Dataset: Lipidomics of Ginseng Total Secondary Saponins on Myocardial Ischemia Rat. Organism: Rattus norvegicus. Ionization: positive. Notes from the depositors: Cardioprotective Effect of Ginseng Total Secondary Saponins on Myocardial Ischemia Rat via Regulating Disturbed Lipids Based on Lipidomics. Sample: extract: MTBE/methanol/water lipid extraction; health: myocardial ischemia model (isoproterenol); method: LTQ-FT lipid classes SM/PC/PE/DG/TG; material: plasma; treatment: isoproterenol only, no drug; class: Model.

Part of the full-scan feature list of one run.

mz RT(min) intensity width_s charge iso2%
701.493 3.29 5.2e4 8 1 10
679.512 3.29 4.4e4 7 1 8
814.578 3.39 4.2e4 5 1 8
792.596 3.39 1.6e4 5 1 -
814.578 4.30 1.3e4 19 - -
834.609 4.46 5.5e4 4 1 -
839.564 4.46 1.8e4 4 1 -
426.321 4.47 1.4e5 5 1 -
814.578 5.29 1.7e4 39 1 -
834.608 5.70 1.7e5 5 1 17
839.564 5.70 3.9e4 6 1 19
817.582 5.70 1.7e4 6 1 -
426.321 5.72 1.9e5 10 1 3
431.277 5.72 1.1e4 12 - -
594.160 6.40 5.8e4 9 1 5
468.309 6.98 3.2e4 7 1 -
542.324 7.11 1.8e4 7 1 -
702.497 7.16 1.8e4 76 - -
518.324 7.18 1.8e4 15 1 -
701.493 7.21 5.5e4 72 - -
478.322 7.21 3.0e4 6 1 -
814.577 7.28 3.5e4 39 1 -
516.306 7.31 1.4e4 6 - -
494.324 7.33 1.5e5 8 1 -
679.511 7.33 3.4e4 36 1 -
792.596 7.33 1.7e4 18 - -
520.326 7.44 1.7e4 5 - -
544.323 7.51 1.0e4 7 - -
482.324 7.54 6.6e4 7 1 -
568.340 7.58 2.6e5 8 1 -
542.322 7.58 5.6e4 20 - -
520.326 7.64 6.5e4 5 1 -
522.347 7.64 5.9e4 12 - -
520.318 7.64 2.5e4 8 - -
520.300 7.64 1.5e4 9 - -
520.307 7.64 1.2e4 6 - -
520.359 7.66 1.5e4 15 - -
1039.673 7.67 1.7e5 7 1 16
521.329 7.67 2.0e4 14 - -
520.340 7.69 2.1e6 8 1 -
544.340 7.69 2.0e6 8 1 4
1063.673 7.69 2.2e5 6 1 18
1087.674 7.70 6.8e4 9 1 25
544.361 7.72 1.1e4 11 - -
566.322 7.73 4.5e4 13 - -
1015.673 7.73 3.2e4 11 - -
496.312 7.84 1.1e4 13 - -
496.368 7.86 1.0e4 6 - -
497.331 7.89 1.3e4 7 - -
498.347 7.90 6.0e4 10 - -
570.356 7.90 3.0e4 6 - -
518.322 7.92 1.3e5 25 1 -
701.494 7.92 1.3e4 13 - -
496.360 7.92 1.2e4 13 - -
496.327 7.99 5.9e4 11 - -
496.369 8.04 2.9e4 12 - -
496.278 8.04 1.6e4 8 - -
496.245 8.05 1.8e4 6 - -
496.340 8.08 9.3e6 6 1 2
991.672 8.08 2.1e6 6 1 18
546.355 8.08 5.3e4 4 - -
1013.656 8.08 3.9e4 15 - -
495.837 8.08 2.1e4 7 - -
992.591 8.10 3.6e4 8 - -
519.325 8.13 2.6e4 6 - -
454.293 8.19 2.3e4 6 - -
792.595 8.21 1.7e4 13 - -
426.358 8.25 1.2e4 6 - -
522.342 8.27 1.3e4 8 - -
522.342 8.32 3.0e4 4 - -
545.341 8.32 2.5e4 10 - -
522.355 8.36 1.9e6 7 1 3
544.337 8.36 9.6e4 10 - -
1043.705 8.36 8.6e4 6 1 15
523.345 8.36 1.1e4 7 - -
482.361 8.42 1.2e5 8 1 -
480.309 8.46 1.3e4 8 - -
480.345 8.47 3.3e4 7 1 -
572.371 8.47 1.9e4 8 - -
403.233 8.50 4.6e4 10 1 -
827.440 8.50 2.9e4 9 1 -
425.215 8.52 3.6e4 10 1 -
510.355 8.60 2.1e5 9 1 2
532.337 8.62 1.4e4 9 1 -
548.371 8.63 4.9e4 7 1 -
815.581 8.67 1.5e4 22 - -
508.376 8.70 8.2e4 8 1 -
702.497 8.70 1.8e4 23 - -
701.493 8.75 4.5e4 23 - -
814.577 8.75 3.6e4 23 - -
679.511 8.80 3.9e4 50 1 -
536.371 8.86 1.1e4 7 - -
546.353 8.92 1.3e5 19 - -
524.357 8.92 4.8e4 7 1 -
524.346 8.92 2.6e4 11 1 -
792.596 8.92 1.8e4 42 - -
524.335 8.92 1.5e4 6 - -
524.413 8.92 9.3e3 10 - -
524.384 8.94 1.7e4 6 - -
793.599 8.99 1.3e4 21 - -
547.356 9.02 3.3e4 17 - -
524.401 9.03 1.5e4 10 - -
527.379 9.03 1.4e4 5 - -
524.326 9.05 1.6e4 8 - -
524.371 9.12 5.5e6 8 1 3
1047.736 9.12 1.0e6 7 1 18
525.410 9.14 1.3e4 9 - -
1070.720 9.15 2.9e4 10 - -
524.447 9.15 1.3e4 8 - -
1005.689 9.23 4.8e4 5 - -
547.356 9.24 3.0e4 6 - -
482.324 9.26 9.6e4 6 1 -
572.369 9.30 1.2e4 5 - -
550.387 9.32 1.3e5 8 1 -
510.392 9.49 3.7e4 7 1 -
539.390 9.50 1.7e4 15 - -
508.376 9.50 1.4e4 8 - -
538.387 9.62 5.2e4 15 - -
560.369 9.76 9.1e3 7 - -
701.493 9.78 1.6e5 11 1 8
717.467 9.78 1.6e4 10 - -
696.538 9.78 9.0e3 19 - -
814.577 9.79 1.4e5 9 1 10
927.662 9.79 2.7e4 7 1 -
588.409 9.79 1.4e4 14 1 -
830.552 9.79 1.2e4 7 - -
546.353 9.81 2.7e4 8 - -
654.331 10.04 3.3e4 5 1 -
705.342 10.04 1.6e4 6 1 -
552.402 10.06 4.4e4 8 1 -
439.133 10.06 2.8e4 7 - -
425.215 10.11 1.2e4 15 1 -
578.418 10.21 6.7e4 6 1 -
524.371 10.22 4.5e4 7 1 -
496.340 10.22 1.2e4 7 - -
792.595 10.32 3.0e4 29 - -
809.622 10.32 1.1e4 16 - -
749.448 10.33 1.4e4 8 - -
701.493 10.40 2.0e5 7 1 10
538.423 10.40 3.5e4 8 1 -
927.662 10.40 1.7e4 7 - -
588.409 10.40 1.6e4 9 - -
560.405 10.40 1.6e4 5 - -
403.233 10.40 9.0e3 20 - -
814.577 10.41 1.2e5 6 1 13
564.439 10.41 9.5e3 4 - -
717.467 10.43 1.3e4 7 - -
696.538 10.43 9.5e3 11 - -
733.453 10.51 1.6e4 6 1 -
717.457 10.61 1.2e5 5 1 -
738.387 10.61 1.7e4 5 1 -
425.215 10.61 1.0e4 21 - -
992.747 10.77 9.7e3 4 - -
580.434 10.81 2.4e4 6 1 -
948.720 10.82 1.3e4 6 1 -
904.693 10.86 1.8e4 6 1 -
860.667 10.87 2.1e4 7 1 -
447.345 10.91 2.8e4 13 1 -
442.389 10.91 1.6e4 11 - -
816.640 10.92 2.1e4 6 1 -
772.614 10.94 2.5e4 7 1 -
814.577 10.96 3.2e4 8 1 -
606.449 10.97 3.7e4 6 1 -
793.600 10.97 1.7e4 6 - -
942.547 10.97 1.4e4 6 - -
809.622 10.97 1.1e4 6 - -
524.371 10.99 3.7e4 4 - -
728.588 10.99 2.3e4 8 1 -
632.465 10.99 2.1e4 3 - -
594.449 10.99 1.5e4 4 - -
925.520 10.99 1.0e4 6 - -
566.455 11.02 2.1e4 7 - -
684.562 11.03 2.0e4 7 1 -
403.233 11.03 1.1e4 22 - -
803.543 11.05 4.0e5 7 1 13
413.266 11.05 1.5e5 9 1 -
798.588 11.05 8.0e4 7 1 13
454.293 11.05 7.5e4 8 1 -
429.240 11.05 6.3e4 9 1 -
819.517 11.05 2.5e4 8 1 -
640.536 11.05 2.3e4 6 1 -
401.771 11.05 1.1e4 5 - -
675.676 11.08 2.6e4 7 1 -
596.509 11.10 1.4e4 5 - -
594.450 11.11 1.9e4 6 - -
640.442 11.11 1.8e4 5 - -
598.431 11.29 4.5e4 8 1 -
835.521 11.29 1.5e4 5 - -
541.355 11.39 2.2e4 5 - -
473.318 11.39 1.8e4 6 - -
608.465 11.42 7.3e4 7 1 -
634.480 11.46 2.6e4 7 1 -
425.215 11.50 1.5e4 33 - -
719.569 11.50 1.1e4 7 - -
801.552 11.59 9.3e4 5 1 -
717.554 11.68 6.3e4 7 1 -
622.480 11.68 2.2e4 4 - -
828.554 11.70 9.6e4 5 1 -
524.371 11.70 1.7e4 7 - -
802.595 11.70 1.4e4 4 - -
675.543 11.73 5.3e5 6 1 8
878.570 11.73 7.7e4 5 1 -
701.493 11.75 2.3e5 5 1 -
814.578 11.75 1.8e5 5 1 -
754.539 11.75 3.2e4 5 - -
588.410 11.75 1.3e4 7 - -
804.554 11.76 2.2e5 11 1 13
775.575 11.76 1.9e5 5 1 -
626.463 11.76 5.7e4 5 - -
701.558 11.78 4.4e6 5 1 9
723.541 11.78 3.3e5 5 1 -
778.538 11.78 7.1e4 5 1 -
780.553 11.79 3.0e5 5 1 -
802.536 11.79 3.3e4 6 - -
806.571 11.82 4.3e4 3 1 -
854.569 11.85 6.6e5 5 1 16
701.494 11.87 3.4e4 14 - -
900.560 11.88 2.1e4 4 - -
754.538 11.91 9.6e4 5 1 -
727.574 11.91 2.9e4 6 - -
730.538 11.96 2.2e5 5 1 -
679.511 11.96 9.9e4 15 1 -
830.569 11.97 1.9e6 5 1 14
689.559 11.97 1.4e5 7 1 -
792.554 11.97 5.3e4 5 1 -
415.284 11.97 5.3e4 4 - -
856.585 11.97 4.9e4 4 1 -
876.560 11.99 4.1e5 5 1 11
780.554 11.99 3.9e5 6 1 9
792.596 11.99 7.0e4 8 - -
809.622 11.99 1.7e4 12 - -
859.532 12.00 5.1e4 4 - -
806.569 12.03 3.5e6 5 1 12
756.554 12.03 5.2e5 6 1 11
852.560 12.03 1.5e5 5 1 -
403.284 12.03 8.5e4 4 - -
782.568 12.09 2.7e6 5 1 10
768.554 12.11 1.0e5 5 - -
793.599 12.11 2.5e4 11 - -
828.551 12.12 5.5e4 7 1 -
744.553 12.14 1.5e5 6 1 -
806.569 12.15 5.1e6 6 1 11
403.284 12.15 1.3e5 6 2 -
703.534 12.15 3.2e4 7 1 -
703.519 12.15 1.6e4 4 - -
703.574 12.18 4.4e6 7 1 7
725.557 12.20 4.7e4 4 - -
706.538 12.21 6.4e4 4 - -
832.585 12.23 3.3e5 5 1 -
729.590 12.23 2.0e5 4 1 -
770.570 12.23 4.5e4 5 - -
808.585 12.26 4.5e5 14 1 15
782.568 12.27 6.3e6 4 1 11
732.553 12.27 1.2e5 4 - -
804.551 12.27 4.8e4 4 - -
783.604 12.29 3.3e4 4 - -
782.493 12.30 3.9e4 4 - -
904.592 12.32 2.3e5 9 - -
782.477 12.32 2.8e4 6 - -
758.568 12.35 7.0e6 8 1 12
783.623 12.35 3.4e4 14 - -
905.595 12.36 1.0e5 8 - -
784.584 12.41 1.8e6 6 1 13
679.512 12.44 4.2e4 8 - -
766.574 12.45 2.3e5 4 1 -
796.585 12.45 1.8e5 4 1 -
807.636 12.45 5.8e4 4 - -
746.569 12.45 4.7e4 4 - -
834.599 12.50 5.3e6 4 1 15
768.590 12.50 5.1e5 5 1 12
417.300 12.50 1.5e5 4 2 -
772.585 12.51 4.8e5 5 1 11
856.583 12.51 6.8e4 4 - -
794.606 12.53 3.2e5 5 1 11
744.590 12.54 9.1e4 4 - -
734.569 12.57 1.9e6 4 1 9
731.606 12.57 9.2e5 4 1 12
760.585 12.60 2.1e6 6 1 12
836.617 12.60 3.6e5 4 1 -
810.600 12.62 7.8e6 5 1 12
405.300 12.62 2.2e5 4 2 -
760.557 12.65 6.2e4 6 - -
811.663 12.66 4.5e4 4 - -
786.599 12.69 8.0e6 6 1 12
836.616 12.74 2.5e5 5 1 -
768.554 12.74 1.6e5 4 - -
808.582 12.74 1.0e5 9 1 -
812.586 12.74 2.8e4 9 - -
812.616 12.77 1.1e6 7 1 14
720.590 12.78 2.2e5 4 - -
824.616 12.78 1.4e5 5 - -
774.600 12.78 1.3e5 4 1 -
745.557 12.78 8.3e4 4 - -
834.600 12.78 5.0e4 5 - -
794.605 12.80 1.2e5 4 1 -
744.589 12.80 4.4e4 4 - -
746.605 12.81 3.9e5 6 1 -
796.621 12.83 2.2e5 5 1 -
838.632 12.84 6.3e5 5 1 14
800.616 12.84 4.3e5 6 1 -
778.574 12.84 3.7e4 5 - -
835.603 12.84 2.5e4 5 - -
772.621 12.86 9.2e4 5 - -
752.558 12.89 8.8e4 5 1 -
784.581 12.89 5.3e4 4 - -
762.600 12.90 1.5e6 5 1 11
759.637 12.93 3.0e5 4 1 -
864.649 12.93 3.7e4 4 - -
788.616 12.95 2.9e6 5 1 12
811.668 12.96 2.2e6 5 1 13
785.653 12.96 5.6e5 8 1 12
814.631 12.96 4.7e5 6 1 14
405.834 12.96 5.9e4 5 - -
833.651 13.01 6.7e4 6 - -
636.556 13.02 9.8e4 6 - -
840.648 13.02 9.1e4 6 1 -
758.569 13.02 6.8e4 8 1 -
824.652 13.02 6.5e4 5 - -
782.570 13.04 3.8e4 5 - -
538.519 13.04 3.0e4 5 - -
680.515 13.05 5.9e4 19 - -
776.617 13.05 5.4e4 5 - -
866.664 13.05 5.3e4 5 1 -
746.569 13.05 3.5e4 5 - -
787.671 13.05 2.0e4 5 - -
834.601 13.05 1.8e4 7 - -
802.632 13.07 3.8e4 5 - -
638.572 13.08 1.0e5 5 - -
780.589 13.08 7.4e4 5 - -
806.606 13.08 1.9e4 9 - -
773.653 13.11 8.3e4 6 1 -
680.480 13.13 8.9e5 7 1 10
663.453 13.13 7.7e5 6 1 10
799.668 13.13 4.2e5 7 1 12
731.491 13.13 2.8e5 7 - -
723.511 13.13 1.4e5 6 1 -
874.565 13.13 4.9e4 5 - -
765.578 13.13 4.3e4 6 - -
732.494 13.17 1.4e5 7 - -
764.574 13.17 5.0e4 6 - -
701.493 13.17 4.7e4 10 - -
814.576 13.17 3.3e4 9 - -
800.653 13.19 5.5e4 5 - -
708.511 13.19 3.3e4 5 - -
701.410 13.19 2.4e4 4 - -
790.632 13.20 3.5e5 5 1 13
816.647 13.22 1.1e5 5 1 -
892.678 13.22 5.5e4 5 - -
406.848 13.25 2.6e4 7 - -
813.683 13.26 6.1e6 7 1 12
406.842 13.26 1.7e5 7 2 -
835.666 13.26 1.5e5 11 - -
809.651 13.26 4.2e4 6 1 -
814.744 13.26 2.9e4 5 - -
787.669 13.28 1.4e6 6 1 13
868.680 13.28 1.1e5 5 1 -
842.663 13.29 9.6e4 6 1 -
905.681 13.29 2.0e4 25 - -
839.699 13.31 3.9e4 5 1 -
817.696 13.31 2.5e4 8 - -
813.785 13.31 1.8e4 7 - -
836.669 13.32 7.3e4 11 - -
793.599 13.36 5.6e4 15 - -
810.682 13.36 3.9e4 5 1 -
813.652 13.37 4.6e4 3 - -
815.703 13.39 7.3e4 5 1 -
809.622 13.39 3.1e4 33 - -
811.603 13.40 2.9e4 20 - -
808.622 13.40 2.0e4 4 - -
878.699 13.42 2.8e4 5 - -
827.700 13.43 2.2e5 6 1 17
856.679 13.43 7.2e4 5 - -
852.684 13.43 4.9e4 4 - -
810.639 13.43 2.2e4 5 - -
849.682 13.43 1.9e4 7 - -
833.710 13.43 1.7e4 5 - -
801.683 13.45 3.0e6 5 1 11
823.667 13.45 1.4e5 6 1 16
400.842 13.45 8.4e4 5 2 -
839.640 13.45 2.7e4 4 - -
810.622 13.49 9.9e3 6 - -
620.561 13.51 8.0e4 5 1 -
830.708 13.51 3.2e4 5 - -
760.586 13.51 1.3e4 13 - -
798.682 13.52 4.9e4 5 1 -
701.494 13.52 3.9e4 8 - -
894.694 13.52 3.7e4 6 1 -
814.577 13.52 3.4e4 10 - -
920.710 13.52 3.0e4 5 - -
844.679 13.54 2.5e4 6 - -
759.573 13.58 2.4e4 12 - -
841.716 13.60 2.2e5 6 1 -
837.682 13.60 2.0e5 10 1 -
870.695 13.60 1.5e5 5 1 13
647.459 13.60 1.2e5 5 1 -
815.698 13.63 5.6e6 7 1 12
407.850 13.63 1.6e5 6 2 -
853.656 13.63 5.3e4 6 - -
816.734 13.63 2.3e4 6 - -
839.689 13.64 3.1e4 6 - -
